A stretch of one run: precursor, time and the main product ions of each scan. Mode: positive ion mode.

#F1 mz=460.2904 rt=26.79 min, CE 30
59.060 100
74.104 75
83.982 55
88.112 96
108.021 57
169.085 72
254.985 60
335.246 59
403.371 64
410.378 64
454.276 62

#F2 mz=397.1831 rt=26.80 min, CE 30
104.367 90
209.080 93
229.569 95
267.118 100

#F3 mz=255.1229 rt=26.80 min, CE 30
69.954 89
81.986 87
152.339 94
195.137 100

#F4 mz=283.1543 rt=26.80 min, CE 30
104.992 100
181.158 30

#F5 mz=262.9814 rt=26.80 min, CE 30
53.547 18
60.301 20
84.182 18
104.992 100
106.433 24
139.201 21
178.366 21

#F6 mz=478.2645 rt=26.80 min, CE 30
85.017 66
97.065 87
99.044 100
315.349 80
334.859 94
465.381 79

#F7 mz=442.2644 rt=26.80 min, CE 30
57.008 92
88.112 100
113.880 99
147.840 90
252.944 85
391.430 83

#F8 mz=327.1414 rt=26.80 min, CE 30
51.795 81
233.703 100
261.385 95
272.242 89

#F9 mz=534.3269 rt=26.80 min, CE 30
68.250 81
405.706 100

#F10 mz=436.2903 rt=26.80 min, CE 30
56.520 85
64.146 78
80.573 74
86.724 74
88.865 78
97.065 100
103.186 89
106.880 77
136.734 90

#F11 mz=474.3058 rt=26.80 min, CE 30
59.060 99
88.112 100
160.851 69
466.196 54

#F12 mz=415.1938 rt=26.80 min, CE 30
59.060 100
111.081 49
120.076 48
178.985 47
240.122 56

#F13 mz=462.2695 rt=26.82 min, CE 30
59.050 76
60.064 74
88.112 99
115.075 100
169.086 99
301.911 86
405.901 78

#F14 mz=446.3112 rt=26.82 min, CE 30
88.112 100
104.320 43
134.806 39
158.388 40
242.365 43

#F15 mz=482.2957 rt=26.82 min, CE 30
51.940 85
61.010 89
71.879 100
454.440 99

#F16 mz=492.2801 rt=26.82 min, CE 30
59.060 100
94.568 63
99.044 72
119.329 76
141.442 60
192.724 63

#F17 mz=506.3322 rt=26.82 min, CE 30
59.068 49
88.112 100
104.725 57
131.400 53
209.118 56

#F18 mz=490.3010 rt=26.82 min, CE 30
72.930 42
88.112 100
123.082 48
343.343 53
478.317 51

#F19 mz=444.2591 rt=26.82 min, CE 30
71.994 71
85.996 73
88.112 100
173.174 70
207.057 68
234.120 71

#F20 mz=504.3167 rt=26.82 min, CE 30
88.112 100
119.075 42
191.787 48
290.779 54
299.192 47
400.443 48

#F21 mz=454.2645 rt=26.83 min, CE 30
53.616 77
120.652 80
210.441 74
210.469 75
252.318 75
302.449 81
386.672 100

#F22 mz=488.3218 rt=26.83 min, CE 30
59.060 56
88.112 100
302.935 40
452.998 35

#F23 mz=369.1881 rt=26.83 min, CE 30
53.606 100
118.195 94
183.743 96
197.334 100

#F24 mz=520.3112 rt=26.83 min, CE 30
74.894 71
88.112 100
123.133 77
382.804 76

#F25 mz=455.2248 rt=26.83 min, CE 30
59.060 91
65.905 97
77.070 93
93.003 100
142.154 97

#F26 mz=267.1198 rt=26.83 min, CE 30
60.958 61
75.008 54
107.879 58
123.081 68
267.120 100

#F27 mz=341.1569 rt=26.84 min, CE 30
84.945 42
89.116 40
294.792 39
334.848 42
341.157 100

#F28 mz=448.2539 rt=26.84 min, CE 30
62.926 26
88.112 100
97.065 38
111.080 35
113.059 32
146.189 28
168.198 30
337.410 26

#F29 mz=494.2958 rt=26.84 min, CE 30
57.936 70
58.038 81
101.060 100
113.058 77

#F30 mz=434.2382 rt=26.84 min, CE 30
52.913 50
59.060 75
74.096 62
88.112 100
97.065 48
113.060 53
130.857 47
169.085 49

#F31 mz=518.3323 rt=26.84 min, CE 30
82.145 82
89.536 85
205.824 86
385.934 100

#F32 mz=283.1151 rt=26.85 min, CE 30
65.924 57
77.418 50
104.992 100
113.584 57

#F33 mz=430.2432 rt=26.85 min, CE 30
88.112 100
147.852 53
201.178 55
213.234 59
360.838 55

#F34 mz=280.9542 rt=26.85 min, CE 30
59.389 17
76.345 16
100.763 17
104.992 100
133.286 16
174.380 17
182.289 15

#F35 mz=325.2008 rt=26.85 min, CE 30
64.582 69
108.876 93
129.384 100
157.678 88

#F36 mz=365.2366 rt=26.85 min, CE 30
59.060 100
60.960 75
97.065 80
104.992 81
111.066 67
257.224 64

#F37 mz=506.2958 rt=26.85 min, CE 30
75.995 47
79.951 53
85.974 47
88.112 100
97.064 61
123.079 57
167.906 48

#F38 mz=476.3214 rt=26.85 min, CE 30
59.060 100
88.112 64
102.128 68
121.881 50
148.163 53
296.837 59
313.893 53

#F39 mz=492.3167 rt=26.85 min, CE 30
59.060 100
60.485 87
112.417 91
113.030 97
148.586 82
164.238 89

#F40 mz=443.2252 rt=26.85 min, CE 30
72.076 86
123.042 100
192.077 87
357.344 96
418.457 86

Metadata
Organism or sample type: Caenorhabditis elegans
Mass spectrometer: Thermo Orbitrap ID-X Tribrid
Genotype: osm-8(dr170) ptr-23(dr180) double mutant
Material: whole worms (day 1 adults)
Method: positive mode lipidomics, C18
Time: day 1 adult
Medium: NGM plates with OP50, 51 mM NaCl
Sample: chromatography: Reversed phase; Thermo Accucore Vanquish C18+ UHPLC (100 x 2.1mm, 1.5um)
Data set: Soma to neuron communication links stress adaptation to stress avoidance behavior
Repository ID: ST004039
